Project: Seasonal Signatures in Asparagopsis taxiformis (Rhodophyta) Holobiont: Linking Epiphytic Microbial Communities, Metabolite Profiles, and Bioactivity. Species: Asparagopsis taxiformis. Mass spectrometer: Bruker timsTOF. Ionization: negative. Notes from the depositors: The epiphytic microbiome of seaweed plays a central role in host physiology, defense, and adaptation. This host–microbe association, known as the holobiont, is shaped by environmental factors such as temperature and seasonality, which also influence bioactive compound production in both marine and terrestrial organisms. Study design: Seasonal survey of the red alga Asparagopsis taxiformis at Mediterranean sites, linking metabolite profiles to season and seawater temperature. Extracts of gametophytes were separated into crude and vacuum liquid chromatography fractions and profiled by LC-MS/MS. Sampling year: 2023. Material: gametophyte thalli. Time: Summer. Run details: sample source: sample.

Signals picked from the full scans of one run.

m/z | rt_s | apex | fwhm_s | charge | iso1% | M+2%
456.6765 | 416 | 2.4e3 | 9 | - | - | -
722.5027 | 416 | 2.0e3 | 5 | - | - | -
432.7753 | 418 | 5.7e3 | 8 | - | - | -
434.7736 | 418 | 5.4e3 | 8 | - | - | -
494.6319 | 418 | 3.4e3 | 7 | - | - | -
596.6057 | 418 | 3.2e3 | 8 | - | - | -
162.9019 | 418 | 2.4e3 | 9 | - | - | -
680.5048 | 418 | 2.4e3 | 12 | - | - | -
164.8997 | 418 | 2.3e3 | 14 | - | - | -
496.6298 | 418 | 2.2e3 | 6 | - | - | -
594.6095 | 418 | 2.2e3 | 9 | - | - | -
380.7155 | 419 | 5.7e3 | 10 | - | - | -
610.6205 | 419 | 4.9e3 | 7 | - | - | -
305.2160 | 419 | 4.8e3 | 9 | - | - | -
598.6030 | 419 | 4.5e3 | 8 | - | - | -
600.6008 | 419 | 4.0e3 | 7 | - | - | -
318.8475 | 419 | 3.7e3 | 7 | - | - | -
750.9056 | 419 | 2.8e3 | 10 | - | - | -
549.7161 | 421 | 5.3e3 | 6 | - | - | -
562.5821 | 421 | 4.5e3 | 7 | - | - | -
512.6360 | 421 | 4.3e3 | 6 | - | - | -
560.5846 | 421 | 4.2e3 | 5 | - | - | -
514.6344 | 421 | 3.3e3 | 6 | - | - | -
296.8237 | 421 | 1.6e3 | 6 | - | - | -
642.5095 | 421 | 1.5e3 | 8 | - | - | -
138.8753 | 421 | 1.4e3 | 31 | - | - | -
532.6928 | 423 | 5.6e3 | 6 | - | - | -
530.6954 | 423 | 3.9e3 | 4 | - | - | -
534.6910 | 423 | 3.8e3 | 4 | - | - | -
419.1072 | 424 | 4.9e3 | 6 | - | - | -
344.8284 | 424 | 3.2e3 | 4 | - | - | -
718.4876 | 424 | 2.0e3 | 4 | - | - | -
720.4875 | 424 | 1.8e3 | 4 | - | - | -
459.0993 | 424 | 1.8e3 | 4 | - | - | -
716.4902 | 424 | 1.4e3 | 4 | - | - | -
644.5777 | 424 | 1.2e3 | 9 | - | - | -
274.1812 | 426 | 1.8e3 | 6 | - | - | -
492.5945 | 427 | 3.7e3 | 7 | - | - | -
494.5919 | 427 | 3.1e3 | 16 | - | - | -
840.3576 | 429 | 5.7e3 | 8 | - | - | -
848.3496 | 429 | 5.2e3 | 8 | - | - | -
434.7740 | 429 | 5.0e3 | 7 | - | - | -
388.7494 | 429 | 4.7e3 | 10 | - | - | -
432.7757 | 429 | 4.3e3 | 8 | - | - | -
390.7475 | 429 | 3.9e3 | 11 | - | - | -
698.5061 | 431 | 5.1e3 | 5 | - | - | -
760.4185 | 431 | 4.5e3 | 7 | - | - | -
250.7542 | 431 | 4.2e3 | 10 | - | - | -
287.2231 | 431 | 4.1e3 | 55 | - | - | -
758.4207 | 431 | 3.6e3 | 7 | - | - | -
252.7516 | 431 | 3.4e3 | 10 | - | - | -
684.5051 | 431 | 2.2e3 | 7 | - | - | -
714.9291 | 432 | 2.4e3 | 14 | - | - | -
506.8330 | 434 | 1.8e3 | 59 | - | - | -
319.2315 | 434 | 1.7e3 | 6 | - | - | -
668.4758 | 435 | 5.8e3 | 7 | - | - | -
662.4811 | 435 | 5.3e3 | 6 | - | - | -
312.9147 | 435 | 3.3e3 | 135 | - | - | -
162.9603 | 435 | 2.6e3 | 144 | - | - | -
820.4226 | 435 | 2.4e3 | 7 | - | - | -
656.5746 | 435 | 2.2e3 | 6 | - | - | -
816.4250 | 435 | 2.1e3 | 9 | - | - | -
240.7923 | 435 | 1.6e3 | 27 | - | - | -
368.8274 | 435 | 1.6e3 | 5 | - | - | -
246.8265 | 435 | 1.4e3 | 11 | - | - | -
296.7596 | 435 | 1.3e3 | 5 | - | - | -
448.7530 | 436 | 2.8e3 | 9 | - | - | -
818.4229 | 436 | 2.8e3 | 11 | - | - | -
335.2234 | 436 | 2.8e3 | 4 | - | - | -
340.8314 | 436 | 2.8e3 | 7 | - | - | -
720.5411 | 436 | 2.7e3 | 10 | - | - | -
450.7507 | 436 | 2.5e3 | 7 | - | - | -
242.7903 | 436 | 2.2e3 | 128 | - | - | -
712.5485 | 436 | 2.2e3 | 11 | - | - | -
794.4718 | 436 | 1.6e3 | 4 | - | - | -
618.6078 | 436 | 1.6e3 | 15 | - | - | -
622.6040 | 436 | 1.5e3 | 8 | - | - | -
714.5476 | 438 | 5.8e3 | 10 | - | - | -
400.8686 | 438 | 3.8e3 | 129 | - | - | -
413.8806 | 438 | 2.6e3 | 9 | - | - | -
796.4702 | 438 | 2.4e3 | 8 | - | - | -
798.4690 | 438 | 2.3e3 | 8 | - | - | -
317.0050 | 438 | 2.1e3 | 6 | - | - | -
100.9859 | 438 | 1.9e3 | 145 | - | - | -
620.6050 | 438 | 1.6e3 | 12 | - | - | -
534.5865 | 438 | 1.4e3 | 7 | - | - | -
491.2667 | 439 | 1.9e3 | 4 | - | - | -
352.9818 | 439 | 1.6e3 | 7 | - | - | -
295.2286 | 439 | 1.6e3 | 9 | - | - | -
328.8804 | 439 | 1.5e3 | 22 | - | - | -
638.6185 | 440 | 2.9e3 | 8 | - | - | -
510.7071 | 440 | 2.4e3 | 4 | - | - | -
350.8709 | 440 | 2.2e3 | 81 | - | - | -
636.6194 | 440 | 1.7e3 | 6 | - | - | -
440.8613 | 441 | 2.4e3 | 114 | - | - | -
512.7195 | 441 | 2.1e3 | 8 | - | - | -
140.9784 | 442 | 2.6e3 | 146 | - | - | -
200.8379 | 442 | 2.2e3 | 4 | - | - | -
584.7783 | 443 | 5.5e3 | 5 | - | - | -
170.8453 | 443 | 5.2e3 | 24 | - | - | -
666.7027 | 443 | 4.0e3 | 5 | - | - | -
664.7051 | 443 | 4.0e3 | 6 | - | - | -
582.7807 | 443 | 3.8e3 | 5 | - | - | -
586.7766 | 443 | 3.6e3 | 5 | - | - | -
662.7069 | 443 | 2.5e3 | 6 | - | - | -
668.7002 | 443 | 2.0e3 | 4 | - | - | -
396.9310 | 443 | 2.0e3 | 6 | - | - | -
398.9297 | 443 | 2.0e3 | 6 | - | - | -
204.9713 | 443 | 1.4e3 | 19 | - | - | -
174.8412 | 444 | 5.0e3 | 19 | - | - | -
199.1702 | 444 | 1.4e3 | 6 | - | - | -
225.1862 | 446 | 5.9e3 | 6 | - | - | -
221.1550 | 446 | 1.5e3 | 9 | - | - | -
458.6734 | 446 | 1.3e3 | 8 | - | - | -
653.3021 | 447 | 3.0e3 | 4 | - | - | -
204.9135 | 447 | 2.7e3 | 161 | - | - | -
518.7423 | 447 | 1.7e3 | 4 | - | - | -
516.7441 | 447 | 1.7e3 | 4 | - | - | -
876.3791 | 447 | 1.7e3 | 4 | - | - | -
790.4594 | 447 | 1.5e3 | 9 | - | - | -
288.7788 | 447 | 1.3e3 | 47 | - | - | -
546.9223 | 449 | 5.6e3 | 6 | - | - | -
544.9238 | 449 | 4.4e3 | 5 | - | - | -
246.8264 | 450 | 2.5e3 | 8 | - | - | -
605.7422 | 451 | 4.5e3 | 6 | - | - | -
634.6046 | 451 | 4.3e3 | 17 | - | - | -
792.4575 | 451 | 3.7e3 | 15 | - | - | -
540.6622 | 451 | 2.7e3 | 13 | - | - | -
607.7405 | 451 | 2.7e3 | 5 | - | - | -
496.6726 | 451 | 1.8e3 | 14 | - | - | -
538.6638 | 452 | 3.9e3 | 8 | - | - | -
632.6059 | 452 | 3.8e3 | 18 | - | - | -
798.4533 | 452 | 3.6e3 | 14 | - | - | -
536.6659 | 452 | 3.1e3 | 11 | - | - | -
603.7441 | 452 | 2.6e3 | 5 | - | - | -
494.6741 | 452 | 2.4e3 | 22 | - | - | -
630.6076 | 452 | 2.1e3 | 31 | - | - | -
354.9977 | 453 | 3.2e3 | 6 | - | - | -
438.6651 | 453 | 2.6e3 | 11 | - | - | -
638.6171 | 453 | 2.3e3 | 4 | - | - | -
296.8236 | 453 | 1.9e3 | 8 | - | - | -
319.0204 | 453 | 1.8e3 | 6 | - | - | -
492.6757 | 453 | 1.8e3 | 11 | - | - | -
278.8304 | 455 | 5.3e3 | 9 | - | - | -
282.8263 | 455 | 5.1e3 | 10 | - | - | -
440.6629 | 455 | 4.5e3 | 10 | - | - | -
442.6611 | 455 | 2.8e3 | 10 | - | - | -
716.9452 | 456 | 4.5e3 | 7 | - | - | -
166.9575 | 456 | 1.6e3 | 65 | - | - | -
332.7267 | 456 | 1.3e3 | 6 | - | - | -
385.8494 | 457 | 2.9e3 | 4 | - | - | -
890.3382 | 458 | 4.8e3 | 5 | - | - | -
888.3403 | 458 | 4.6e3 | 5 | - | - | -
892.3371 | 458 | 4.0e3 | 5 | - | - | -
678.8016 | 458 | 2.5e3 | 5 | - | - | -
886.3421 | 458 | 2.2e3 | 4 | - | - | -
297.2439 | 459 | 4.4e3 | 11 | - | - | -
398.9466 | 459 | 2.3e3 | 6 | - | - | -
636.6018 | 459 | 1.6e3 | 24 | - | - | -
554.6928 | 459 | 1.6e3 | 4 | - | - | -
680.7992 | 459 | 1.6e3 | 4 | - | - | -
400.9448 | 460 | 2.8e3 | 6 | - | - | -
184.8638 | 460 | 1.6e3 | 18 | - | - | -
310.8781 | 461 | 2.0e3 | 134 | - | - | -
244.9063 | 461 | 1.8e3 | 132 | - | - | -
270.9429 | 461 | 1.3e3 | 15 | - | - | -
460.6717 | 462 | 2.8e3 | 7 | - | - | -
458.6733 | 462 | 1.9e3 | 4 | - | - | -
560.6030 | 462 | 1.6e3 | 4 | - | - | -
462.6690 | 463 | 1.8e3 | 10 | - | - | -
684.9221 | 464 | 2.3e3 | 4 | - | - | -
251.2027 | 464 | 1.7e3 | 7 | - | - | -
352.8632 | 464 | 1.2e3 | 7 | - | - | -
221.1549 | 465 | 4.3e3 | 15 | - | - | -
240.7922 | 465 | 1.6e3 | 38 | - | - | -
134.8947 | 465 | 1.5e3 | 27 | - | - | -
726.5303 | 466 | 1.6e3 | 4 | - | - | -
616.6103 | 466 | 1.5e3 | 24 | - | - | -
826.8814 | 467 | 1.9e3 | 10 | - | - | -
498.7052 | 468 | 4.6e3 | 5 | - | - | -
618.6087 | 468 | 1.5e3 | 26 | - | - | -
263.1658 | 469 | 2.6e3 | 5 | - | - | -
746.9560 | 469 | 2.5e3 | 13 | - | - | -
828.8797 | 469 | 1.8e3 | 12 | - | - | -
425.1571 | 470 | 2.0e3 | 7 | - | - | -
782.9316 | 470 | 1.9e3 | 10 | - | - | -
208.9085 | 470 | 1.4e3 | 9 | - | - | -
553.1025 | 472 | 2.8e3 | 7 | - | - | -
184.8637 | 472 | 2.8e3 | 16 | - | - | -
487.1307 | 472 | 2.7e3 | 9 | - | - | -
114.9342 | 472 | 1.7e3 | 84 | - | - | -
593.0950 | 472 | 1.6e3 | 5 | - | - | -
466.3292 | 473 | 4.7e3 | 5 | - | - | -
246.8986 | 475 | 1.7e3 | 78 | - | - | -
592.6657 | 476 | 2.1e3 | 5 | - | - | -
590.6679 | 476 | 2.1e3 | 5 | - | - | -
462.6697 | 477 | 1.7e3 | 6 | - | - | -
576.5986 | 481 | 5.1e3 | 8 | - | - | -
574.5998 | 481 | 5.0e3 | 8 | - | - | -
558.6044 | 481 | 4.3e3 | 6 | - | - | -
560.6025 | 481 | 4.3e3 | 6 | - | - | -
718.4400 | 481 | 3.4e3 | 5 | - | - | -
117.9288 | 481 | 3.2e3 | 106 | - | - | -
720.4371 | 481 | 3.2e3 | 7 | - | - | -
766.4263 | 481 | 2.8e3 | 5 | - | - | -
578.5960 | 481 | 2.5e3 | 5 | - | - | -
301.2175 | 481 | 1.8e3 | 9 | - | - | -
550.6638 | 483 | 3.8e3 | 5 | - | - | -
236.7561 | 483 | 3.6e3 | 7 | - | - | -
414.7645 | 483 | 3.0e3 | 6 | - | - | -
242.7498 | 483 | 2.9e3 | 10 | - | - | -
700.5147 | 485 | 3.2e3 | 44 | - | - | -
840.8238 | 485 | 2.0e3 | 4 | - | - | -
370.3331 | 486 | 2.9e3 | 4 | - | - | -
138.8754 | 486 | 1.8e3 | 112 | - | - | -
250.1453 | 487 | 5.3e3 | 6 | - | - | -
277.2179 | 487 | 2.7e3 | 5 | - | - | -
740.9459 | 487 | 1.5e3 | 5 | - | - | -
366.1658 | 489 | 2.0e3 | 56 | - | - | -
624.4982 | 492 | 3.2e3 | 5 | - | - | -
622.4997 | 492 | 2.8e3 | 5 | - | - | -
626.4963 | 492 | 2.6e3 | 4 | - | - | -
332.7283 | 494 | 1.3e3 | 12 | - | - | -
334.7262 | 495 | 1.2e3 | 7 | - | - | -
221.1550 | 497 | 3.1e3 | 8 | - | - | -
443.1420 | 497 | 1.9e3 | 46 | - | - | -
134.9732 | 501 | 2.0e3 | 56 | - | - | -
694.6806 | 503 | 3.2e3 | 6 | - | - | -
696.6776 | 503 | 2.1e3 | 6 | - | - | -
692.6826 | 503 | 1.9e3 | 5 | - | - | -
240.7926 | 503 | 1.4e3 | 12 | - | - | -
568.7820 | 504 | 2.7e3 | 6 | - | - | -
570.7814 | 504 | 1.8e3 | 5 | - | - | -
566.7709 | 505 | 2.0e3 | 7 | - | - | -
303.2337 | 507 | 5.0e3 | 7 | - | - | -
431.6894 | 508 | 2.4e3 | 4 | - | - | -
469.2393 | 508 | 2.1e3 | 77 | - | - | -
156.9554 | 508 | 1.2e3 | 8 | - | - | -
414.9065 | 511 | 4.6e3 | 5 | - | - | -
288.7789 | 511 | 3.5e3 | 49 | - | - | -
800.8979 | 511 | 2.4e3 | 9 | - | - | -
872.8523 | 511 | 2.1e3 | 11 | - | - | -
908.8285 | 511 | 1.4e3 | 10 | - | - | -
410.2677 | 512 | 1.2e3 | 7 | - | - | -
535.2122 | 513 | 1.4e3 | 26 | - | - | -
668.8188 | 514 | 5.3e3 | 5 | - | - | -
660.8263 | 514 | 4.9e3 | 5 | - | - | -
429.2480 | 516 | 4.1e3 | 73 | - | - | -
694.6810 | 518 | 2.4e3 | 4 | - | - | -
144.9649 | 518 | 1.9e3 | 280 | - | - | -
343.2681 | 518 | 1.7e3 | 42 | - | - | -
301.2181 | 519 | 5.9e3 | 7 | - | - | -
489.2691 | 520 | 1.9e3 | 69 | - | - | -
327.1799 | 520 | 1.5e3 | 23 | - | - | -
307.1960 | 525 | 3.4e3 | 31 | - | - | -
334.3126 | 526 | 4.5e3 | 5 | - | - | -
398.3286 | 526 | 3.4e3 | 5 | - | - | -
319.2285 | 529 | 2.7e3 | 7 | - | - | -
481.3335 | 529 | 2.1e3 | 5 | - | - | -
172.9583 | 530 | 1.7e3 | 64 | - | - | -
368.3177 | 531 | 2.5e3 | 9 | - | - | -
414.3232 | 531 | 2.5e3 | 9 | - | - | -
127.0017 | 531 | 1.5e3 | 28 | - | - | -
305.2490 | 532 | 5.7e3 | 6 | - | - | -
244.8283 | 532 | 2.6e3 | 128 | - | - | -
430.2501 | 532 | 1.4e3 | 30 | - | - | -
467.2317 | 535 | 4.0e3 | 52 | - | - | -
369.2812 | 535 | 1.9e3 | 41 | - | - | -
465.2247 | 535 | 1.8e3 | 47 | - | - | -
242.8303 | 535 | 1.5e3 | 54 | - | - | -
154.9476 | 537 | 1.7e3 | 84 | - | - | -
373.2036 | 538 | 4.6e3 | 7 | - | - | -
345.0732 | 538 | 4.6e3 | 7 | - | - | -
255.6901 | 538 | 3.6e3 | 6 | - | - | -
621.4052 | 538 | 3.4e3 | 6 | - | - | -
256.8461 | 538 | 2.1e3 | 84 | - | - | -
683.3936 | 538 | 1.9e3 | 7 | - | - | -
411.1703 | 538 | 1.7e3 | 16 | - | - | -
419.1526 | 538 | 1.5e3 | 16 | - | - | -
246.8263 | 538 | 1.4e3 | 47 | - | - | -
561.4382 | 540 | 5.9e3 | 7 | 1 | 47 | -
313.1928 | 540 | 5.5e3 | 8 | - | - | -
729.6258 | 540 | 5.5e3 | 8 | 1 | 61 | -
663.5060 | 540 | 5.4e3 | 7 | 1 | 55 | -
468.2343 | 540 | 1.5e3 | 32 | - | - | -
367.1632 | 540 | 1.4e3 | 19 | - | - | -
465.3382 | 543 | 4.2e3 | 28 | 1 | 32 | -
682.3342 | 544 | 2.0e3 | 30 | - | - | -
658.2782 | 547 | 4.9e3 | 17 | 1 | 32 | -
301.2178 | 547 | 4.5e3 | 6 | - | - | -
444.1774 | 547 | 1.2e3 | 6 | - | - | -
672.2939 | 549 | 4.0e3 | 15 | - | - | -
489.3017 | 549 | 2.3e3 | 8 | - | - | -
470.2622 | 549 | 1.2e3 | 27 | - | - | -
434.2471 | 554 | 4.7e3 | 7 | - | - | -
432.2486 | 554 | 4.4e3 | 7 | - | - | -
124.9246 | 554 | 4.4e3 | 20 | - | - | -
468.2268 | 554 | 4.3e3 | 7 | - | - | -
126.9221 | 554 | 4.0e3 | 10 | - | - | -
461.3645 | 554 | 3.7e3 | 12 | - | - | -
138.9401 | 554 | 2.4e3 | 52 | - | - | -
140.9381 | 556 | 2.2e3 | 13 | - | - | -
185.0612 | 556 | 1.5e3 | 19 | - | - | -
262.8394 | 556 | 1.3e3 | 15 | - | - | -
673.2665 | 557 | 4.5e3 | 7 | - | - | -
405.0379 | 557 | 1.9e3 | 14 | - | - | -
640.3038 | 559 | 4.8e3 | 21 | 1 | 35 | -
556.3025 | 559 | 1.9e3 | 21 | - | - | -
305.0037 | 559 | 1.9e3 | 16 | - | - | -
666.3033 | 561 | 5.0e3 | 25 | 1 | 38 | -
496.2827 | 561 | 3.6e3 | 21 | - | - | -
343.2679 | 561 | 1.2e3 | 28 | - | - | -
476.2763 | 562 | 4.0e3 | 24 | 1 | 33 | -
489.1907 | 562 | 3.9e3 | 63 | - | - | -
678.2783 | 562 | 1.9e3 | 26 | - | - | -
447.2385 | 562 | 1.9e3 | 48 | - | - | -
332.2965 | 562 | 1.6e3 | 18 | - | - | -
456.2718 | 562 | 1.6e3 | 25 | - | - | -
516.2128 | 564 | 5.4e3 | 6 | - | - | -
510.2633 | 564 | 4.3e3 | 11 | - | - | -
186.9266 | 564 | 4.0e3 | 6 | - | - | -
487.1927 | 564 | 3.5e3 | 58 | - | - | -
410.2667 | 564 | 2.6e3 | 60 | - | - | -
841.6052 | 567 | 4.2e3 | 38 | 1 | 60 | -
599.5449 | 568 | 3.1e3 | 8 | - | - | -
827.5892 | 568 | 3.0e3 | 33 | - | - | -
680.6208 | 568 | 1.7e3 | 37 | - | - | -
817.5617 | 570 | 1.4e3 | 26 | - | - | -
323.2596 | 577 | 3.3e3 | 16 | - | - | -
134.8949 | 577 | 3.2e3 | 68 | - | - | -
652.2873 | 577 | 2.3e3 | 8 | - | - | -
118.9183 | 577 | 1.8e3 | 56 | - | - | -
828.5928 | 577 | 1.5e3 | 26 | - | - | -
605.4794 | 579 | 2.0e3 | 29 | - | - | -
230.8310 | 579 | 1.3e3 | 12 | - | - | -
226.8349 | 579 | 1.3e3 | 18 | - | - | -
511.2617 | 580 | 1.4e3 | 24 | - | - | -
720.2954 | 582 | 3.5e3 | 11 | - | - | -
328.2864 | 582 | 2.1e3 | 8 | - | - | -
435.2972 | 582 | 1.4e3 | 33 | - | - | -
483.3485 | 582 | 1.4e3 | 19 | - | - | -
625.5600 | 583 | 3.3e3 | 9 | - | - | -
548.4301 | 586 | 4.3e3 | 7 | - | - | -
478.3550 | 588 | 3.6e3 | 9 | - | - | -
591.4637 | 588 | 3.5e3 | 28 | 1 | 38 | -
793.5445 | 588 | 2.6e3 | 35 | - | - | -
369.3021 | 589 | 5.0e3 | 7 | - | - | -
421.2819 | 589 | 1.5e3 | 41 | - | - | -
236.1059 | 589 | 1.3e3 | 42 | - | - | -
339.3274 | 594 | 4.4e3 | 12 | - | - | -
755.5674 | 594 | 2.4e3 | 47 | 1 | 51 | -
479.3386 | 596 | 4.4e3 | 9 | - | - | -
488.2585 | 596 | 3.4e3 | 7 | - | - | -
612.2729 | 596 | 3.2e3 | 7 | - | - | -
456.2710 | 596 | 1.6e3 | 9 | - | - | -
383.1746 | 596 | 1.5e3 | 13 | - | - | -
703.3010 | 596 | 1.4e3 | 11 | - | - | -
680.3188 | 598 | 5.9e3 | 16 | - | - | -
305.0037 | 598 | 3.6e3 | 12 | - | - | -
560.2782 | 598 | 1.8e3 | 13 | - | - | -
666.3034 | 599 | 5.5e3 | 16 | 1 | 35 | -
332.2971 | 599 | 5.2e3 | 16 | - | - | -
405.0372 | 599 | 5.1e3 | 16 | - | - | -
536.2953 | 599 | 3.1e3 | 14 | - | - | -
345.0159 | 599 | 2.8e3 | 14 | - | - | -
481.3029 | 601 | 2.1e3 | 129 | - | - | -
409.4055 | 601 | 1.4e3 | 23 | - | - | -
477.3578 | 603 | 4.1e3 | 7 | - | - | -
516.3703 | 603 | 2.9e3 | 9 | - | - | -
405.2867 | 605 | 5.7e3 | 71 | 1 | 33 | -
441.2632 | 605 | 3.8e3 | 66 | - | - | -
626.2719 | 608 | 2.6e3 | 11 | - | - | -
720.3210 | 608 | 1.4e3 | 27 | - | - | -
505.3897 | 610 | 2.7e3 | 7 | - | - | -
177.0926 | 610 | 1.7e3 | 7 | - | - | -
491.3750 | 610 | 1.7e3 | 9 | - | - | -
840.4773 | 610 | 1.4e3 | 36 | - | - | -
442.2657 | 610 | 1.3e3 | 29 | - | - | -
421.1493 | 610 | 1.3e3 | 18 | - | - | -
556.2695 | 612 | 1.3e3 | 17 | - | - | -
221.1549 | 614 | 2.4e3 | 157 | - | - | -
733.5958 | 614 | 1.2e3 | 14 | - | - | -
720.2946 | 615 | 5.7e3 | 12 | 1 | 45 | -
328.2864 | 615 | 3.2e3 | 10 | - | - | -
465.3084 | 615 | 2.5e3 | 68 | - | - | -
285.1265 | 615 | 2.2e3 | 26 | - | - | -
392.3127 | 615 | 2.2e3 | 73 | - | - | -
673.2972 | 615 | 1.7e3 | 7 | - | - | -
742.6214 | 615 | 1.2e3 | 15 | - | - | -
696.6154 | 617 | 3.7e3 | 72 | - | - | -
734.3111 | 617 | 2.0e3 | 7 | - | - | -
351.2035 | 619 | 3.7e3 | 113 | - | - | -
615.4848 | 619 | 3.6e3 | 10 | - | - | -
452.2947 | 619 | 3.3e3 | 97 | - | - | -
601.4692 | 619 | 2.0e3 | 7 | - | - | -
732.5924 | 620 | 2.2e3 | 43 | - | - | -
343.2676 | 620 | 1.2e3 | 22 | - | - | -
953.5968 | 622 | 2.9e3 | 17 | 1 | 60 | 50
476.3386 | 623 | 3.7e3 | 14 | - | - | -
697.6188 | 623 | 2.1e3 | 65 | - | - | -
